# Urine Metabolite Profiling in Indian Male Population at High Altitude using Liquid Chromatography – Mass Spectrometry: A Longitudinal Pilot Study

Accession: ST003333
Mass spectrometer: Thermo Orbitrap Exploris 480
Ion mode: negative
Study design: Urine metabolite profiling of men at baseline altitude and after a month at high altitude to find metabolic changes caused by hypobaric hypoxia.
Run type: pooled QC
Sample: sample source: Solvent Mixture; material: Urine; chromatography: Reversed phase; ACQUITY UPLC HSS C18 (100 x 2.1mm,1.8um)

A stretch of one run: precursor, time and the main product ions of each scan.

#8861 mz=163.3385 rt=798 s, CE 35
(136.0400 27)
(120.0451 33)
(119.9069 22)
(119.0505 15)
(118.9922 100)

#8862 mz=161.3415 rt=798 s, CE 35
(101.0239 90)
(99.0450 100)
(67.0404 46)
(59.0137 77)

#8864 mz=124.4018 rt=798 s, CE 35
(96.9598 100)

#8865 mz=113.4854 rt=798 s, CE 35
(68.9955 100)

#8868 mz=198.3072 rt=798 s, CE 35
(162.8385 100)
(160.8415 38)
(155.1074 3)
(153.8994 3)
(123.9014 4)
(74.0245 3)

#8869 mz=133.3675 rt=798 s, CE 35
(115.9201 100)
(100.9333 46)
(89.0242 38)
(62.0093 51)

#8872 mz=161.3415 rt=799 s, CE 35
(101.0241 73)
(99.0448 100)
(57.0344 57)

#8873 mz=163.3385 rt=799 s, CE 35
(136.0396 15)
(120.0452 46)
(119.9118 16)
(118.9921 100)
(88.8891 16)
(50.0673 16)

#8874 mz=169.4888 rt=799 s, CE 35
(159.0943 10)
(134.8649 10)
(126.8807 40)
(125.8840 11)
(124.8854 100)
(85.0291 47)
(60.9233 8)

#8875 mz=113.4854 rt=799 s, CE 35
(68.9955 100)

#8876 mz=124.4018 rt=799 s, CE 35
(96.9598 100)

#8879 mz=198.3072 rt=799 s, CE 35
(162.8385 100)
(160.8416 35)
(155.1073 3)
(153.8992 4)
(123.9018 4)
(74.0245 5)
(61.9881 4)

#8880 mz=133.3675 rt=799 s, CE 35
(115.9202 100)
(75.0085 27)
(62.0093 28)

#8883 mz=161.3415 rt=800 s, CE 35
(158.0289 59)
(147.8336 59)
(125.8730 60)
(99.0450 78)
(73.0292 61)
(57.0343 100)

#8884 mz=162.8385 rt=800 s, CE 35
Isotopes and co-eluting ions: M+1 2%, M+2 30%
(162.8386 100)
(152.1294 1)
(120.0453 2)
(118.9922 4)
(70.9743 1)
(48.9539 1)

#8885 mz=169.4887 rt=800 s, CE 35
(159.1358 6)
(159.1272 6)
(153.9521 7)
(126.8808 23)
(125.8839 9)
(124.8854 100)
(85.0293 41)
(75.8859 5)
(64.9075 7)

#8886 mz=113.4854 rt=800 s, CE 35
(68.9955 100)

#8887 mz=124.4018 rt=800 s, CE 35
(96.9598 100)

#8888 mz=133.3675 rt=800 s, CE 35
(115.9206 100)
(87.0448 48)
(62.0094 46)

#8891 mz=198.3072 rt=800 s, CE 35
(162.8385 100)
(160.8416 36)
(155.1072 3)
(153.8998 3)
(123.9015 3)
(74.0245 5)
(61.9881 4)

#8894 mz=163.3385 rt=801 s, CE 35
(153.9319 20)
(120.0450 26)
(118.9922 100)

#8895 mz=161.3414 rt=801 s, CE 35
(159.1577 36)
(125.8731 47)
(99.0448 100)
(57.0345 44)

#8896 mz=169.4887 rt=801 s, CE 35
(134.8648 7)
(126.8807 25)
(124.8853 100)
(123.8751 6)
(87.0437 8)
(85.0292 36)
(74.0595 7)
(50.9184 7)

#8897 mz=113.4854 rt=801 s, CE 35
(68.9955 100)

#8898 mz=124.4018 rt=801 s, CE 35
(96.9597 100)

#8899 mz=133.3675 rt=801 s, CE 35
(115.9203 100)
(59.0136 35)

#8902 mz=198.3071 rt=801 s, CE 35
(162.8386 100)
(160.8416 33)
(155.1073 3)
(74.0246 3)

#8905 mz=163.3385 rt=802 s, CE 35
(120.0453 9)
(118.9922 100)

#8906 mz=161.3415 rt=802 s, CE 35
(101.0243 51)
(99.0448 81)
(89.8811 43)
(83.9574 44)
(59.0136 100)
(57.0345 82)

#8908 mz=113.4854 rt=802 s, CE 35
(68.9955 100)

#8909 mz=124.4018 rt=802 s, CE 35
(96.9598 100)

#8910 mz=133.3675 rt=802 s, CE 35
(115.9204 100)

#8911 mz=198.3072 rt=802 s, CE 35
(162.8386 100)
(160.8416 39)
(74.0246 3)

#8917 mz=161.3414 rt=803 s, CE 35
(125.8729 61)
(101.0243 43)
(99.0447 74)
(85.0290 54)
(59.0136 61)
(57.0344 100)

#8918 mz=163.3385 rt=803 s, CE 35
(127.8703 10)
(120.0454 10)
(119.9072 11)
(118.9972 13)
(118.9922 100)

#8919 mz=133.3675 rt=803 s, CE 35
(115.9203 100)
(62.0093 38)

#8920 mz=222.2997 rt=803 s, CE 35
(123.9017 100)

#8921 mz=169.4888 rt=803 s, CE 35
(165.2152 23)
(134.8648 39)
(126.8808 21)
(124.8854 100)
(102.9078 17)
(85.0291 89)

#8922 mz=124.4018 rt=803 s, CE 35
(96.9598 100)

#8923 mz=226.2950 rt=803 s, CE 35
(154.9259 5)
(135.9016 17)
(127.8970 27)
(125.8995 100)
(123.9017 32)
(91.9120 6)

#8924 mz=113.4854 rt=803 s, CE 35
(68.9955 100)

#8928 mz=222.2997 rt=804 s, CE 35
(147.9018 4)
(131.9072 4)
(123.9017 100)
(87.0032 3)

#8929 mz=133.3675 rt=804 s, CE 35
(115.9205 100)
(87.0447 28)
(71.0135 26)
(62.0094 31)

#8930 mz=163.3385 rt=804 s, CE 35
(136.0401 13)
(120.0451 41)
(118.9922 100)

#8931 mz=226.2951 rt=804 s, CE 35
(154.9261 5)
(141.8943 4)
(135.9016 22)
(127.8969 28)
(125.8994 100)
(123.9017 24)
(91.9118 7)

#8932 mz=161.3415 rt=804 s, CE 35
(101.0242 55)
(99.0448 100)
(59.0137 70)
(57.0345 85)

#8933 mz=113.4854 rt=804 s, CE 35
(68.9955 100)

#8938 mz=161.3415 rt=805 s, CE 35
(99.0448 100)
(59.0137 52)
(57.0344 63)

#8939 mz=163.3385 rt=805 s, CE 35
(120.0449 16)
(118.9921 100)

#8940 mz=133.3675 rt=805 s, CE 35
(115.9203 100)
(100.9333 32)
(62.0093 38)

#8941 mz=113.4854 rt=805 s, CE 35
(68.9955 100)

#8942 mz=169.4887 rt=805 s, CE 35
(134.8649 14)
(126.8806 29)
(124.8853 100)
(85.0292 64)
(81.8738 7)

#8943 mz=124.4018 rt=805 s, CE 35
(96.9597 100)

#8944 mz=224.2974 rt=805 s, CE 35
(197.0673 14)
(154.0617 7)
(152.9281 6)
(139.8965 5)
(127.0510 4)
(125.8994 94)
(123.9017 100)
(112.9852 11)

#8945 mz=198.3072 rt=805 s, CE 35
(162.8385 100)
(160.8416 37)

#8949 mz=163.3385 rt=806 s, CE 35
(159.0794 12)
(159.0685 16)
(147.9033 14)
(120.0451 42)
(118.9922 100)

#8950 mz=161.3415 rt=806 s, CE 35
(125.8725 59)
(114.9741 55)
(99.0447 100)
(73.0294 63)
(57.0345 82)

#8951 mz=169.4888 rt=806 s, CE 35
(159.0116 12)
(134.8648 10)
(132.8679 13)
(126.8805 32)
(125.1279 10)
(124.8853 100)
(116.0508 10)
(85.0291 79)
(52.9937 9)
(52.0584 9)

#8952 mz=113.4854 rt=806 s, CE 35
(68.9955 100)

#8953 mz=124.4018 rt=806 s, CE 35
(96.9598 100)
